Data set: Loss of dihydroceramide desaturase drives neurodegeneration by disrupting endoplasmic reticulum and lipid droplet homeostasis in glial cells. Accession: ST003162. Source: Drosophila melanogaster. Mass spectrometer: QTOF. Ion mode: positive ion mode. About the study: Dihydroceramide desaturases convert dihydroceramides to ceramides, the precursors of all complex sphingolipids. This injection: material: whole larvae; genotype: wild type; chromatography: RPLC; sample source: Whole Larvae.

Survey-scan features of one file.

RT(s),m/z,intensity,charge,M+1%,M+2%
1135,641.512,1.3e4,1,45,12
1135,588.533,2.4e4,1,42,-
1135,566.551,1.4e4,1,46,13
1154,666.687,1.6e4,1,49,13
1154,565.567,1.4e4,1,42,10
1159,631.491,1.4e4,1,41,12
1159,626.535,1.9e4,1,39,10
1174,617.512,3.2e4,1,39,10
1174,612.556,1.4e4,1,40,13
1174,633.486,1.3e4,1,43,19
1211,654.566,1.1e4,1,44,14
1261,647.459,2.8e4,1,47,11
1278,684.614,1.7e4,1,43,11
1278,689.569,1.5e4,1,41,11
1282,715.585,1.6e4,-,-,-
1290,710.629,2.1e4,1,45,-
1294,741.600,1.6e4,1,57,15
1294,736.645,2.0e4,1,53,16
1314,733.574,1.2e4,1,44,18
1315,712.645,3.7e4,1,50,13
1315,717.600,2.8e4,1,41,12
1315,796.738,1.1e4,1,53,20
1317,738.661,6.7e4,1,49,13
1318,743.616,4.4e4,1,48,14
1318,822.754,1.8e4,1,58,18
1318,759.589,1.7e4,1,46,21
1318,808.738,1.1e4,1,57,19
1320,764.676,4.6e4,1,58,16
1320,769.632,3.1e4,1,52,15
1320,848.770,1.2e4,1,63,17
1321,785.605,1.3e4,1,51,22
1324,790.692,1.5e4,-,-,-
1324,795.647,1.0e4,1,54,17
1334,102.177,3.3e5,-,-,-
1346,745.631,2.9e4,1,51,13
1347,740.676,5.9e4,1,48,13
1347,824.769,1.9e4,1,51,18
1347,810.753,1.2e4,1,48,16
1348,771.648,7.0e4,1,47,14
1348,836.770,2.7e4,1,54,19
1348,766.693,1.7e5,1,49,14
1348,850.786,4.4e4,1,54,16
1348,787.621,1.8e4,1,56,22
1350,792.709,1.6e5,1,55,17
1350,862.785,2.3e4,1,58,20
1350,797.663,6.5e4,1,49,15
1350,876.801,3.6e4,1,59,19
1351,813.637,1.7e4,1,56,24
1352,818.724,5.5e4,1,63,22
1352,823.678,2.7e4,1,54,17
1353,102.177,3.3e5,-,-,-
1353,902.816,1.3e4,1,61,22
1373,773.663,1.1e4,1,58,20
1373,768.708,3.5e4,1,49,15
1373,815.652,1.6e4,1,60,27
1373,852.799,1.1e4,1,59,18
1374,799.679,7.4e4,1,49,14
1374,850.785,1.3e4,1,62,-
1374,794.725,2.6e5,1,52,13
1374,878.817,6.4e4,1,59,17
1374,864.801,4.0e4,1,61,18
1375,820.740,2.4e5,1,59,17
1375,890.817,3.1e4,1,58,21
1376,825.695,6.4e4,1,52,16
1376,904.833,5.1e4,1,66,21
1376,841.668,1.6e4,1,60,23
1376,876.801,1.1e4,1,65,-
1377,846.755,5.3e4,1,70,28
1377,930.848,1.2e4,1,68,24
1378,851.710,1.9e4,1,61,18
1382,872.770,1.6e4,1,62,-
1395,843.684,1.4e4,1,53,26
1395,822.756,3.0e5,1,56,15
1395,827.710,6.2e4,1,55,17
1395,892.833,4.2e4,1,62,19
1395,796.739,2.3e4,1,49,15
1395,878.817,1.5e4,1,59,-
1396,906.849,7.1e4,1,60,20
1396,848.772,2.2e5,1,62,19
1396,869.699,1.1e4,1,57,28
1397,853.726,4.5e4,1,56,17
1397,932.864,4.5e4,1,62,20
1397,918.848,2.7e4,1,62,21
1398,874.786,3.0e4,1,84,35
1414,855.741,2.8e4,1,58,17
1414,824.770,2.6e4,1,60,16
1414,920.864,2.4e4,1,59,22
1415,850.787,1.5e5,1,56,16
1415,934.880,3.7e4,1,65,22
1415,876.802,6.8e4,1,66,23
1415,960.895,1.6e4,1,59,22
1415,881.756,1.4e4,1,59,21
1416,902.817,2.5e4,1,74,28
1431,878.817,2.7e4,1,63,24
1431,852.801,1.9e4,1,58,19
1432,904.832,1.3e4,1,71,30
1446,880.832,1.5e4,1,58,20
1459,908.864,1.6e4,1,62,22
